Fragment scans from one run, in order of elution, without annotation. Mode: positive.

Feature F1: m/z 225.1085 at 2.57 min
99.0399 / 28, 119.0828 / 7, 121.0977 / 11, 123.0758 / 22, 127.1081 / 6, 133.0999 / 6, 135.0771 / 7, 149.0916 / 9, 151.1081 / 6, 191.1377 / 9, 207.1051 / 7, 207.1347 / 24, 209.1513 / 17, 225.1094 / 100

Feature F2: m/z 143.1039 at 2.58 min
83.0793 / 19, 84.9470 / 5, 85.0528 / 5, 90.0157 / 4, 90.9423 / 3, 97.0632 / 3, 97.0967 / 100, 98.1012 / 5, 101.0558 / 6, 107.0820 / 36, 125.0909 / 100, 126.0340 / 3, 140.0568 / 4, 143.1035 / 59

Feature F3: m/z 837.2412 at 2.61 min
156.0091 / 14, 157.0109 / 2, 181.0455 / 1, 249.1127 / 11, 250.1147 / 2, 251.1227 / 1, 267.1197 / 5, 268.1256 / 1, 283.1522 / 2, 285.0206 / 100, 286.0228 / 13, 287.0172 / 32, 288.0189 / 5, 575.2188 / 2

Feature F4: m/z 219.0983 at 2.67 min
143.0342 / 4, 145.0512 / 6, 158.1225 / 4, 172.0705 / 6, 174.0669 / 10, 177.0932 / 5, 179.0077 / 5, 189.0862 / 24, 191.1059 / 9, 195.0447 / 5, 201.0930 / 6, 203.1053 / 5, 215.0265 / 6, 219.0978 / 100

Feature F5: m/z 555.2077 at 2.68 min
167.0673 / 12, 181.0483 / 100, 181.0819 / 11, 182.0514 / 14, 199.0577 / 13, 213.1120 / 6, 249.1134 / 4, 267.1556 / 13, 307.1507 / 4, 308.1568 / 4, 309.1622 / 4, 325.0902 / 6, 343.1009 / 29, 405.1921 / 5

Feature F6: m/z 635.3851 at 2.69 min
87.0396 / 25, 133.0838 / 72, 177.1130 / 51, 181.0429 / 20, 267.1511 / 23, 307.1550 / 24, 309.1692 / 21, 323.1463 / 20, 351.1859 / 31, 353.1890 / 42, 359.1341 / 20, 367.2094 / 19, 419.1891 / 19, 635.3896 / 100

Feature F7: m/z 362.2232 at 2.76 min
89.0544 / 62, 102.0610 / 22, 124.0765 / 30, 133.0814 / 100, 137.0584 / 22, 145.0971 / 14, 155.0964 / 35, 163.0735 / 35, 169.0452 / 14, 177.1121 / 31, 223.1390 / 14, 292.0656 / 17, 327.2195 / 15, 360.1724 / 16

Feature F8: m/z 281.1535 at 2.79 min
99.0406 / 40, 107.0457 / 100, 108.0437 / 19, 123.0798 / 19, 133.0609 / 91, 134.0674 / 16, 135.0804 / 24, 147.0776 / 82, 161.0950 / 36, 165.0937 / 17, 187.1096 / 72, 188.1113 / 52, 259.0467 / 17, 268.0974 / 33

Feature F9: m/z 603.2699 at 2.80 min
227.0580 / 7, 245.0684 / 12, 263.0791 / 13, 264.0845 / 1, 291.1205 / 1, 307.1535 / 2, 337.1058 / 1, 415.1640 / 100, 416.1677 / 22, 417.1697 / 3, 419.1588 / 2, 433.1761 / 5

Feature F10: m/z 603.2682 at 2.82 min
245.0703 / 21, 263.0816 / 22, 265.1364 / 23, 291.1201 / 99, 303.1079 / 11, 307.1527 / 28, 308.1564 / 12, 337.1061 / 13, 339.1728 / 17, 365.1432 / 29, 411.1979 / 14, 415.1622 / 100, 416.1697 / 12, 600.3824 / 25

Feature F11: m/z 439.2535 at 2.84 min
87.0404 / 11, 89.0539 / 73, 127.0700 / 10, 133.0823 / 65, 144.0733 / 36, 166.0861 / 58, 175.1006 / 9, 177.1090 / 34, 188.0991 / 30, 210.1176 / 32, 221.1415 / 15, 267.1608 / 11, 437.1851 / 17, 437.2519 / 100

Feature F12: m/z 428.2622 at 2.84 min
89.0551 / 71, 102.0634 / 14, 111.0690 / 19, 124.0766 / 24, 131.0662 / 16, 133.0830 / 100, 146.0896 / 23, 155.0967 / 48, 177.1090 / 67, 199.1208 / 12, 237.1131 / 13, 425.2221 / 13, 426.2190 / 18, 426.2582 / 26

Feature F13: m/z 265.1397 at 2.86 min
99.0396 / 1, 131.0958 / 1, 163.1099 / 1, 171.0829 / 1, 180.0740 / 1, 189.1235 / 1, 191.1122 / 1, 209.1153 / 3, 229.0781 / 1, 229.1266 / 1, 231.1414 / 1, 238.9263 / 1, 249.1474 / 4, 265.1406 / 100

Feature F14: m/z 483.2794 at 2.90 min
89.0546 / 100, 133.0842 / 59, 137.0573 / 17, 144.0755 / 43, 155.1022 / 27, 166.0816 / 40, 177.1105 / 49, 188.0976 / 24, 210.1148 / 50, 221.1368 / 30, 232.1316 / 64, 463.2635 / 25, 481.2088 / 62, 481.2771 / 80

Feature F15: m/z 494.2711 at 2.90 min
89.0562 / 16, 133.0835 / 21, 151.0365 / 19, 155.0952 / 9, 169.0485 / 9, 177.1119 / 22, 265.1455 / 11, 283.1481 / 13, 291.1143 / 9, 491.2151 / 11, 491.2612 / 10, 491.7635 / 12, 492.2656 / 11, 494.2702 / 100

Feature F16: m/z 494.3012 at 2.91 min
80.0491 / 15, 89.0533 / 46, 102.0641 / 15, 133.0829 / 100, 151.0357 / 15, 155.0981 / 29, 177.1116 / 68, 199.1224 / 25, 221.1364 / 18, 233.0779 / 53, 243.1511 / 22, 281.1331 / 25, 283.1482 / 50, 284.1552 / 12

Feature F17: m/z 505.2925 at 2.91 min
89.0538 / 100, 133.0813 / 94, 144.0753 / 61, 166.0880 / 84, 177.1084 / 40, 188.1007 / 45, 210.1171 / 21, 232.1303 / 23, 233.0752 / 43, 283.1736 / 28, 293.1359 / 32, 293.1743 / 22, 295.1905 / 19, 505.2903 / 20

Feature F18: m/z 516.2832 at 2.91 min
133.0846 / 5, 144.0758 / 3, 210.1145 / 3, 211.1673 / 4, 233.0774 / 5, 305.1369 / 4, 307.1125 / 5, 307.1550 / 10, 309.1314 / 4, 309.1680 / 8, 513.2779 / 10, 513.7827 / 4, 514.2718 / 3, 516.2844 / 100

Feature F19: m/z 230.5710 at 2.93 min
105.0285 / 100, 106.0312 / 10, 145.0142 / 6, 149.0579 / 33, 150.0606 / 20, 160.9892 / 15, 163.0253 / 18, 179.0001 / 27, 181.0379 / 8, 197.0103 / 50, 198.0139 / 6, 207.0515 / 25, 215.0230 / 37, 225.0616 / 13

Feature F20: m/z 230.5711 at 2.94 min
105.0291 / 100, 106.0318 / 14, 145.0127 / 8, 149.0576 / 27, 150.0603 / 19, 160.9899 / 10, 163.0254 / 19, 167.1034 / 5, 178.9999 / 27, 181.0351 / 16, 197.0109 / 32, 207.0529 / 25, 215.0202 / 44, 225.0617 / 15

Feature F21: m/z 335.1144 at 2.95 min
105.0291 / 4, 149.0556 / 1, 197.0115 / 2, 207.0532 / 2, 225.0623 / 1, 230.0692 / 100, 231.0719 / 6, 232.0641 / 1, 267.0516 / 5, 285.0645 / 4

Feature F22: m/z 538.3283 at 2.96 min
89.0551 / 60, 133.0828 / 100, 134.0860 / 20, 151.0390 / 29, 167.1039 / 16, 177.1090 / 51, 181.0479 / 16, 251.1613 / 18, 309.1629 / 13, 313.0939 / 13, 325.1653 / 18, 333.1626 / 19, 535.2905 / 25, 536.2985 / 25

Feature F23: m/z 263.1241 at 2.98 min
99.0401 / 6, 112.0459 / 6, 122.0643 / 7, 152.0603 / 5, 174.0877 / 5, 175.0857 / 6, 184.0927 / 10, 194.0936 / 6, 205.1434 / 9, 217.1227 / 5, 246.1435 / 8, 247.0905 / 8, 250.0981 / 6, 263.1252 / 100

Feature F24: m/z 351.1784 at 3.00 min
143.1041 / 2, 153.0870 / 3, 235.0931 / 43, 236.1013 / 3, 247.1302 / 2, 277.1068 / 8, 278.1077 / 2, 293.1364 / 19, 331.1621 / 3, 333.2045 / 6, 335.1798 / 3, 349.1620 / 21, 349.1992 / 21, 351.1776 / 100

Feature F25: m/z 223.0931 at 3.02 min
126.0960 / 12, 149.0909 / 12, 150.0599 / 8, 151.1085 / 12, 153.0485 / 9, 163.0733 / 10, 165.0844 / 9, 176.9144 / 12, 178.1229 / 9, 179.1068 / 15, 189.0791 / 8, 195.1332 / 13, 207.1364 / 10, 223.0934 / 100

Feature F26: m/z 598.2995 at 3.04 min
107.0430 / 11, 184.0711 / 100, 283.0857 / 5, 283.1700 / 8, 307.1666 / 29, 308.1652 / 8, 337.1043 / 5, 349.1768 / 8, 350.1830 / 5, 361.1739 / 10, 373.1752 / 6, 595.3480 / 42, 596.3452 / 17, 598.2985 / 81

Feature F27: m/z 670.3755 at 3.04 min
133.0855 / 8, 144.0850 / 4, 177.1131 / 4, 181.0496 / 6, 219.1355 / 5, 325.2002 / 5, 351.1765 / 5, 367.2114 / 4, 447.1842 / 5, 667.3719 / 14, 667.9000 / 13, 668.3417 / 7, 668.3990 / 7, 670.3752 / 100

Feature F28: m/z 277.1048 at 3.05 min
97.0606 / 4, 109.0978 / 5, 135.0761 / 6, 139.1047 / 4, 153.0849 / 7, 176.0550 / 5, 178.0718 / 5, 186.0859 / 5, 191.0631 / 6, 201.1154 / 4, 205.1052 / 4, 206.0889 / 4, 261.1780 / 5, 277.1041 / 100

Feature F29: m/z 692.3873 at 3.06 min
165.0887 / 12, 181.0504 / 15, 249.1519 / 10, 323.1835 / 10, 351.2153 / 21, 365.1526 / 12, 367.2123 / 14, 379.2037 / 21, 391.2238 / 11, 439.2592 / 11, 689.3696 / 12, 689.9099 / 14, 690.4055 / 14, 692.3900 / 100

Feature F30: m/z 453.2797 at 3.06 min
89.0555 / 5, 144.0713 / 2, 166.0919 / 2, 188.1027 / 3, 225.1197 / 2, 249.1472 / 4, 307.1578 / 3, 335.1748 / 3, 369.1610 / 2, 393.1859 / 2, 450.2464 / 3, 451.2350 / 38, 451.2644 / 65, 453.2827 / 100

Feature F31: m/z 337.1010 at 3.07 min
95.0812 / 2, 109.0603 / 2, 135.1192 / 2, 179.1074 / 2, 193.1213 / 2, 203.0784 / 2, 206.0891 / 2, 235.1151 / 2, 279.1248 / 2, 288.0977 / 2, 296.1452 / 2, 317.1747 / 2, 335.1833 / 39, 337.1039 / 100

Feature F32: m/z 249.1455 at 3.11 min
161.0294 / 1, 166.0744 / 2, 167.0642 / 1, 174.0276 / 1, 178.0669 / 2, 193.0909 / 2, 199.0560 / 2, 202.0765 / 1, 206.0807 / 2, 218.1090 / 1, 227.0587 / 1, 228.1250 / 2, 240.1014 / 1, 249.1448 / 100

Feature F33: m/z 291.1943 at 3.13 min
99.0385 / 78, 131.0876 / 80, 135.0790 / 73, 141.0888 / 58, 147.1147 / 86, 183.1091 / 62, 204.0894 / 100, 213.0958 / 83, 215.1323 / 91, 215.1513 / 94, 247.1752 / 59, 262.1156 / 58, 273.1835 / 91, 275.1230 / 58

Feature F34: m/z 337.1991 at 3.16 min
95.0402 / 1, 139.0749 / 1, 140.0401 / 1, 201.1302 / 1, 203.1055 / 2, 229.0423 / 1, 238.0930 / 1, 249.0315 / 1, 249.1498 / 1, 303.2016 / 2, 319.1866 / 3, 321.2222 / 1, 335.1832 / 24, 337.1988 / 100

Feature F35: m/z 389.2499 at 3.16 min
107.0822 / 3, 153.0843 / 4, 155.1019 / 3, 173.1266 / 3, 191.1067 / 3, 195.0603 / 3, 205.0674 / 4, 219.0981 / 4, 247.0959 / 3, 305.0743 / 3, 333.1701 / 3, 371.2093 / 3, 387.2375 / 3, 389.2534 / 100

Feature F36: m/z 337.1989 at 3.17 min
109.0580 / 1, 125.0930 / 1, 145.1044 / 1, 153.0878 / 1, 165.0861 / 1, 233.1514 / 1, 253.1510 / 1, 261.1379 / 1, 265.1346 / 1, 319.1877 / 2, 320.2097 / 1, 321.2075 / 3, 335.1833 / 14, 337.1977 / 100

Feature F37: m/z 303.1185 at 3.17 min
127.0656 / 9, 155.1069 / 14, 167.0974 / 16, 183.0858 / 10, 189.0887 / 13, 227.1289 / 9, 237.1137 / 9, 256.0908 / 10, 259.1273 / 13, 267.1960 / 11, 283.1397 / 12, 301.1025 / 17, 301.1618 / 13, 303.1194 / 100

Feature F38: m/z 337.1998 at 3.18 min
118.9401 / 1, 123.0371 / 1, 135.0737 / 1, 179.1059 / 1, 209.1428 / 1, 211.0967 / 1, 261.1247 / 1, 277.1731 / 1, 309.1731 / 2, 319.1448 / 1, 321.2082 / 1, 328.0235 / 1, 335.1821 / 26, 337.1985 / 100

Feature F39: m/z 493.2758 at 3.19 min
125.0949 / 9, 167.1068 / 6, 207.0934 / 8, 227.1230 / 9, 245.1356 / 12, 249.1467 / 8, 305.1577 / 12, 457.2650 / 7, 473.2466 / 8, 475.2556 / 9, 476.2592 / 8, 491.2313 / 15, 491.2642 / 34, 493.2769 / 100

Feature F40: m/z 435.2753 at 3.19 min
88.0424 / 8, 224.1288 / 10, 249.2054 / 10, 265.1428 / 9, 273.1122 / 12, 293.1407 / 10, 301.1316 / 12, 312.6714 / 9, 327.6982 / 12, 397.1834 / 9, 414.2237 / 9, 417.2580 / 16, 433.1664 / 11, 433.2229 / 100

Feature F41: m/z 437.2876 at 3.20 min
95.0772 / 3, 209.0935 / 3, 249.1491 / 4, 265.1407 / 3, 283.1564 / 2, 285.1318 / 3, 319.1615 / 3, 401.2451 / 2, 417.2551 / 5, 419.2596 / 4, 421.2579 / 4, 435.1865 / 11, 435.2363 / 100, 437.2877 / 66

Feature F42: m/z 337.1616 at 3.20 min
113.0939 / 6, 125.0921 / 5, 127.1090 / 6, 191.1113 / 5, 193.0891 / 6, 195.0610 / 15, 195.0958 / 10, 235.1343 / 6, 247.7678 / 7, 302.1172 / 5, 319.2245 / 9, 322.1630 / 7, 335.1808 / 100, 337.1644 / 30

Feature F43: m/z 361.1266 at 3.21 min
95.0751 / 65, 105.0253 / 57, 125.0930 / 77, 141.0887 / 87, 151.1082 / 82, 163.0712 / 82, 247.1281 / 65, 254.1066 / 100, 284.8474 / 60, 306.1738 / 67, 307.1908 / 67, 325.2004 / 72, 333.1530 / 62, 359.1473 / 83

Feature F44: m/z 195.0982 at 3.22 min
131.0859 / 8, 135.0410 / 10, 136.0421 / 14, 138.0947 / 7, 153.1255 / 9, 161.0316 / 8, 166.0242 / 6, 175.0931 / 7, 177.1106 / 7, 177.1284 / 7, 177.1587 / 10, 184.2377 / 9, 191.0213 / 7, 195.0972 / 100

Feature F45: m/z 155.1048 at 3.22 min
85.0230 / 14, 93.0657 / 9, 95.0805 / 77, 97.0623 / 3, 99.0403 / 5, 99.0755 / 15, 109.0978 / 31, 113.0561 / 15, 119.0801 / 8, 127.1066 / 7, 131.0429 / 5, 137.0918 / 42, 139.0462 / 4, 155.1033 / 100

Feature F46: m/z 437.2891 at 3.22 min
143.1044 / 3, 149.0927 / 3, 167.1035 / 3, 195.0996 / 4, 265.1415 / 5, 347.1852 / 3, 351.1547 / 3, 417.2190 / 4, 417.2449 / 4, 419.2047 / 5, 419.2855 / 3, 420.2825 / 3, 435.2345 / 100, 437.2870 / 81

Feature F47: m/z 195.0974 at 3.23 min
85.0618 / 8, 89.0527 / 9, 97.9879 / 10, 104.9966 / 10, 109.0947 / 14, 133.0465 / 8, 135.1112 / 8, 143.1022 / 11, 161.1324 / 8, 162.0597 / 10, 173.0902 / 9, 176.0929 / 9, 177.1253 / 10, 195.0992 / 100

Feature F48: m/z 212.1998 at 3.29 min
93.0647 / 14, 99.0404 / 43, 105.0272 / 35, 107.0801 / 9, 119.0819 / 15, 133.0958 / 16, 135.1142 / 100, 136.1159 / 7, 141.0880 / 21, 149.0574 / 75, 175.1452 / 48, 176.1518 / 13, 193.1561 / 39, 212.2001 / 97

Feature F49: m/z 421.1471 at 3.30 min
125.0913 / 1, 157.0805 / 1, 213.1092 / 3, 227.1251 / 3, 231.1219 / 1, 245.1372 / 3, 279.1577 / 1, 307.1661 / 1, 383.2080 / 1, 401.2183 / 3, 402.2221 / 2, 419.1674 / 1, 419.2409 / 13, 421.1473 / 100

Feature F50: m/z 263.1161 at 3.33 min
99.0406 / 3, 123.1092 / 4, 139.0332 / 3, 151.0756 / 4, 159.0449 / 5, 168.0683 / 3, 179.0717 / 4, 192.0928 / 3, 193.1058 / 3, 209.1014 / 3, 261.0568 / 4, 261.1107 / 100, 261.1540 / 4, 263.1178 / 49

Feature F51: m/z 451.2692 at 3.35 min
167.0647 / 3, 261.1124 / 3, 309.1662 / 3, 333.1439 / 3, 335.1810 / 23, 336.1814 / 4, 375.2199 / 4, 377.1917 / 3, 393.2230 / 8, 433.2516 / 5, 448.2991 / 5, 449.2198 / 12, 449.2548 / 27, 451.2670 / 100

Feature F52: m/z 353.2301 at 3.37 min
99.0378 / 2, 123.0780 / 2, 125.0914 / 2, 132.0865 / 2, 153.0877 / 2, 159.1144 / 2, 163.1109 / 4, 179.0700 / 2, 234.1197 / 2, 258.1038 / 2, 319.1915 / 2, 334.2034 / 3, 351.2122 / 12, 353.2296 / 100

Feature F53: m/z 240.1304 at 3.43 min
99.0751 / 1, 105.0292 / 20, 106.0326 / 1, 117.0872 / 11, 123.0399 / 2, 163.0732 / 100, 164.0762 / 8, 165.0797 / 1

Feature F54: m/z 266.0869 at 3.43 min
111.0738 / 17, 149.0963 / 27, 151.0740 / 12, 155.1029 / 20, 163.0732 / 42, 163.0976 / 11, 182.9719 / 12, 191.1436 / 12, 194.9754 / 13, 212.9833 / 20, 249.1485 / 20, 253.0136 / 100, 254.0137 / 20, 255.0037 / 12

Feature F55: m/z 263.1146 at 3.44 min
261.1098 / 100, 263.1147 / 27

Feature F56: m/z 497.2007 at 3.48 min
183.0988 / 7, 259.0928 / 100, 260.0943 / 12, 261.1094 / 78, 262.1113 / 7, 377.1655 / 8, 437.1787 / 12, 438.1899 / 5, 463.3156 / 5, 495.2201 / 14, 495.2591 / 11, 495.2867 / 11, 495.3286 / 5, 497.2031 / 66

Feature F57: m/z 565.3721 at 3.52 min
173.1377 / 3, 245.1628 / 3, 337.1070 / 6, 351.2133 / 3, 353.2419 / 3, 365.1934 / 3, 389.2383 / 3, 421.2430 / 4, 447.2674 / 3, 505.3087 / 3, 562.3403 / 8, 563.2370 / 4, 563.3561 / 86, 565.3698 / 100

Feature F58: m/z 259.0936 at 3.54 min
190.0864 / 1, 259.0938 / 100

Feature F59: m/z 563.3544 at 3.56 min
245.1400 / 5, 265.1402 / 3, 319.2011 / 3, 337.0975 / 4, 351.2144 / 6, 359.2234 / 4, 444.3125 / 3, 449.2887 / 5, 489.3646 / 4, 527.3036 / 3, 543.3228 / 3, 560.3213 / 6, 561.3361 / 42, 563.3532 / 100

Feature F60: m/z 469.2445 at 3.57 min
99.0391 / 8, 123.0400 / 9, 141.0894 / 9, 197.0896 / 7, 227.1301 / 9, 233.0819 / 20, 261.1087 / 14, 289.1819 / 8, 307.1561 / 8, 451.2984 / 7, 466.2544 / 11, 466.2889 / 9, 467.2661 / 44, 469.2422 / 100

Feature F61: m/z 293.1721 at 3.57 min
93.0651 / 6, 99.0383 / 5, 111.0790 / 5, 123.0378 / 40, 151.0697 / 7, 151.1093 / 5, 155.1026 / 5, 165.0883 / 7, 177.0890 / 15, 183.0995 / 17, 211.1443 / 6, 235.1310 / 34, 277.2206 / 6, 293.1712 / 100

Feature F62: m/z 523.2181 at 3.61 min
143.1017 / 7, 189.0517 / 6, 307.1472 / 6, 323.1812 / 8, 335.1783 / 6, 424.7243 / 6, 463.1980 / 11, 464.1922 / 7, 471.3503 / 10, 520.2972 / 30, 520.3351 / 42, 521.3167 / 75, 521.3416 / 100, 523.2194 / 62

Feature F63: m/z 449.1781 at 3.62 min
133.0621 / 4, 143.1082 / 2, 227.1261 / 5, 241.1464 / 4, 245.1432 / 4, 249.1461 / 3, 259.1536 / 3, 333.0922 / 3, 411.2437 / 4, 412.2517 / 2, 429.2466 / 7, 447.2347 / 7, 447.2717 / 10, 449.1785 / 100

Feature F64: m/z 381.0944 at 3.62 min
143.1047 / 12, 149.1289 / 18, 177.0872 / 13, 191.0989 / 11, 209.1132 / 22, 233.0793 / 26, 255.1522 / 12, 279.1954 / 10, 319.2261 / 10, 333.1659 / 10, 343.2196 / 16, 345.2055 / 10, 379.2028 / 36, 381.0951 / 100

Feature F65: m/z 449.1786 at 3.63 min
133.0661 / 4, 189.1091 / 2, 227.1281 / 4, 241.1433 / 4, 331.1466 / 2, 333.0935 / 6, 351.2078 / 3, 411.2455 / 2, 429.2494 / 9, 430.2495 / 2, 446.2727 / 2, 447.2344 / 13, 447.2661 / 14, 449.1781 / 100

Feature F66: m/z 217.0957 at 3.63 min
93.0619 / 7, 95.0470 / 6, 95.0803 / 6, 97.0976 / 7, 147.0847 / 7, 151.9337 / 8, 183.0166 / 7, 184.0975 / 8, 189.1629 / 7, 193.1020 / 6, 197.0896 / 11, 197.1142 / 10, 201.1534 / 8, 217.0971 / 100

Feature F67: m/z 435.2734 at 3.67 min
85.0580 / 1, 93.0646 / 1, 121.0579 / 1, 127.0732 / 1, 167.0671 / 2, 227.1306 / 1, 316.1624 / 1, 319.1893 / 4, 375.2090 / 1, 399.1899 / 1, 416.2766 / 1, 433.1689 / 2, 433.2558 / 19, 435.2708 / 100

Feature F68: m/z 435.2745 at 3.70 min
149.0606 / 1, 189.1206 / 2, 227.1288 / 2, 246.1426 / 2, 251.1276 / 2, 279.1403 / 1, 377.2278 / 1, 399.2348 / 2, 415.2241 / 2, 417.2341 / 2, 417.2709 / 2, 433.2220 / 14, 433.2574 / 29, 435.2716 / 100

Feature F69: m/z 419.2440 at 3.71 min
171.1040 / 4, 189.1095 / 2, 221.1417 / 3, 227.1249 / 14, 229.1398 / 9, 233.0803 / 2, 245.1360 / 6, 361.2265 / 3, 399.2375 / 15, 401.2602 / 5, 417.1933 / 4, 417.2280 / 26, 417.2599 / 13, 419.2399 / 100

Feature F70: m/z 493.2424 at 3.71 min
125.0941 / 2, 127.1086 / 2, 151.1091 / 2, 203.1464 / 2, 249.1471 / 2, 293.1615 / 2, 337.2000 / 2, 339.2097 / 2, 475.2996 / 2, 477.3304 / 2, 490.2504 / 4, 491.2619 / 14, 491.2958 / 11, 493.2414 / 100

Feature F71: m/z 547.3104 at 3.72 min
171.0985 / 26, 213.1103 / 25, 227.1279 / 24, 233.0758 / 38, 337.1059 / 100, 355.2104 / 33, 359.2074 / 63, 373.2174 / 28, 387.2393 / 51, 411.2734 / 30, 511.2917 / 33, 529.3047 / 73, 545.3137 / 64, 545.3394 / 82

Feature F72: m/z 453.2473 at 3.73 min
99.0384 / 3, 135.1141 / 3, 205.1233 / 3, 227.1258 / 6, 245.1152 / 3, 273.1576 / 3, 320.1632 / 3, 333.1971 / 3, 351.2137 / 3, 419.2446 / 2, 450.2570 / 4, 451.2394 / 17, 451.2712 / 24, 453.2473 / 100

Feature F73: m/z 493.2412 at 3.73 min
147.1111 / 5, 197.1313 / 4, 201.1664 / 4, 209.1534 / 8, 231.1406 / 5, 277.1783 / 4, 325.1976 / 5, 337.1099 / 4, 441.2654 / 5, 457.2871 / 4, 490.2883 / 11, 491.2903 / 26, 491.3379 / 5, 493.2421 / 100

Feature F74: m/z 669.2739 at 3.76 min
225.1044 / 3, 227.1389 / 6, 337.1014 / 6, 353.1013 / 7, 369.1613 / 6, 429.1852 / 8, 433.2101 / 3, 489.1982 / 5, 549.2275 / 14, 609.2505 / 19, 610.2603 / 5, 666.4041 / 3, 667.3421 / 11, 669.2738 / 100

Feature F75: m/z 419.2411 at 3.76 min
147.1079 / 2, 149.0940 / 2, 217.0641 / 2, 225.0791 / 1, 229.1414 / 1, 245.0732 / 1, 245.1382 / 3, 319.1581 / 3, 388.2086 / 3, 399.2504 / 3, 417.1418 / 1, 417.2264 / 11, 417.2989 / 2, 419.2410 / 100

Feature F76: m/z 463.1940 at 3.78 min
111.0761 / 2, 113.0931 / 2, 127.0720 / 2, 165.1283 / 2, 223.0959 / 3, 233.0757 / 2, 261.1109 / 2, 265.1293 / 1, 347.1053 / 3, 460.2542 / 2, 461.2021 / 3, 461.2501 / 11, 461.2827 / 9, 463.1936 / 100

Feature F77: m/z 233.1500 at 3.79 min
147.1050 / 8, 151.1067 / 7, 171.1197 / 7, 173.1351 / 12, 191.1786 / 10, 192.0549 / 10, 204.0579 / 9, 207.1088 / 13, 209.0560 / 23, 211.0668 / 12, 215.1881 / 10, 217.1177 / 16, 222.1327 / 12, 233.1503 / 100

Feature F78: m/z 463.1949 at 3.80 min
127.1066 / 2, 155.1048 / 2, 161.0910 / 2, 243.0799 / 3, 244.0859 / 2, 262.2522 / 2, 269.1343 / 2, 280.2568 / 2, 347.1189 / 4, 348.1142 / 2, 460.3356 / 2, 461.2509 / 11, 461.2872 / 10, 463.1937 / 100

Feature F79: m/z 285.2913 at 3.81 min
109.0461 / 7, 123.1061 / 6, 152.1157 / 6, 161.1301 / 6, 174.0553 / 6, 214.1227 / 7, 235.1607 / 6, 240.2325 / 100, 241.2316 / 6, 249.1779 / 5, 251.0965 / 6, 252.0840 / 8, 267.2023 / 12, 285.2930 / 59

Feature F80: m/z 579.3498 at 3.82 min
227.1262 / 6, 261.1157 / 7, 337.1068 / 22, 338.1054 / 11, 363.2148 / 12, 395.2028 / 10, 401.2166 / 7, 437.2473 / 17, 461.2567 / 6, 463.2670 / 10, 519.2988 / 8, 576.3314 / 9, 577.3359 / 100, 579.3478 / 99

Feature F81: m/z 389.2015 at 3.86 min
140.0055 / 6, 153.9998 / 15, 163.0065 / 12, 182.0327 / 28, 191.0371 / 14, 210.0623 / 30, 219.0680 / 15, 237.0634 / 8, 238.0953 / 59, 266.1287 / 100, 321.1209 / 7, 329.1484 / 8, 363.0580 / 13, 389.1988 / 12

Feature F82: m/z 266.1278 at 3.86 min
109.1002 / 22, 140.0004 / 48, 153.9999 / 100, 163.0055 / 48, 163.0717 / 18, 182.0333 / 96, 191.0362 / 21, 201.0408 / 32, 210.0616 / 68, 219.0584 / 20, 237.0639 / 18, 238.0949 / 38, 247.0482 / 18, 266.1241 / 18

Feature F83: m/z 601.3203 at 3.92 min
117.0873 / 7, 175.1323 / 8, 227.1283 / 11, 261.1077 / 9, 397.2209 / 14, 413.2198 / 19, 414.2150 / 5, 565.2876 / 8, 583.3112 / 23, 584.3182 / 5, 597.3217 / 8, 598.3301 / 100, 599.3355 / 32, 601.3267 / 9

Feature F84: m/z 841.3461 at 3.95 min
203.1082 / 1, 227.1250 / 2, 279.1728 / 3, 339.2009 / 2, 399.2226 / 2, 721.2978 / 6, 781.3256 / 16, 782.3271 / 5, 783.3241 / 4, 823.4581 / 2, 838.4135 / 2, 839.4065 / 2, 839.4396 / 2, 841.3466 / 100

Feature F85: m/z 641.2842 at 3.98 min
227.1242 / 15, 245.0681 / 7, 263.0855 / 6, 293.2146 / 4, 453.1795 / 29, 454.1848 / 8, 469.2324 / 5, 595.3491 / 5, 603.3994 / 4, 637.3092 / 5, 638.3605 / 9, 638.4315 / 5, 639.3289 / 25, 641.2830 / 100

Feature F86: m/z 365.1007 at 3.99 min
134.9813 / 16, 152.1120 / 11, 159.1147 / 11, 180.9894 / 72, 198.9979 / 22, 237.0569 / 23, 255.0675 / 25, 293.1653 / 11, 329.2151 / 11, 345.2064 / 11, 345.2513 / 12, 347.2223 / 13, 363.2182 / 11, 365.1029 / 100

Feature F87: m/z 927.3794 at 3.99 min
179.1047 / 5, 381.2373 / 4, 391.2163 / 5, 595.3475 / 6, 617.2784 / 8, 621.2921 / 6, 624.3134 / 8, 807.3407 / 8, 808.3527 / 4, 867.3552 / 20, 868.3629 / 6, 923.5177 / 5, 925.4898 / 7, 927.3820 / 100

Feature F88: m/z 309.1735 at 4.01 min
83.0782 / 14, 93.0628 / 11, 95.0794 / 14, 97.0958 / 13, 99.0388 / 11, 109.1017 / 24, 127.1079 / 14, 137.0916 / 24, 143.1024 / 13, 163.1472 / 14, 183.1735 / 100, 263.1992 / 18, 291.1955 / 31, 292.2052 / 12

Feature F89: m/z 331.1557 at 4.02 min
130.0446 / 16, 148.0584 / 32, 148.9859 / 100, 149.0524 / 8, 149.9815 / 6, 152.1135 / 5, 166.9965 / 10, 200.0533 / 6, 217.1395 / 4, 277.2280 / 5, 290.1720 / 5, 293.2477 / 7, 315.1960 / 5, 331.1580 / 10

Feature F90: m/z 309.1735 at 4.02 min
83.0807 / 15, 85.0951 / 17, 86.0992 / 14, 95.0807 / 39, 99.0373 / 19, 121.0964 / 12, 127.1084 / 23, 165.1261 / 15, 183.1723 / 100, 275.2029 / 11, 291.1990 / 38, 292.1952 / 18, 293.1777 / 16, 293.1982 / 13

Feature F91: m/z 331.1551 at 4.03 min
130.0479 / 9, 148.0570 / 12, 148.9849 / 100, 149.0580 / 8, 149.9947 / 4, 151.0048 / 4, 166.9966 / 5, 213.1118 / 4, 219.1306 / 4, 275.1912 / 5, 294.2796 / 6, 315.2379 / 3, 329.1954 / 6, 331.1547 / 10

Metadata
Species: Homo sapiens
MS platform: maXis
Study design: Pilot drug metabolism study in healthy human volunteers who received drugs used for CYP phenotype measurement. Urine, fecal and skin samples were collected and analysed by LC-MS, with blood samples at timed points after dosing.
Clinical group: healthy
Material: skin
Dataset: DrugMetabolism
Keywords: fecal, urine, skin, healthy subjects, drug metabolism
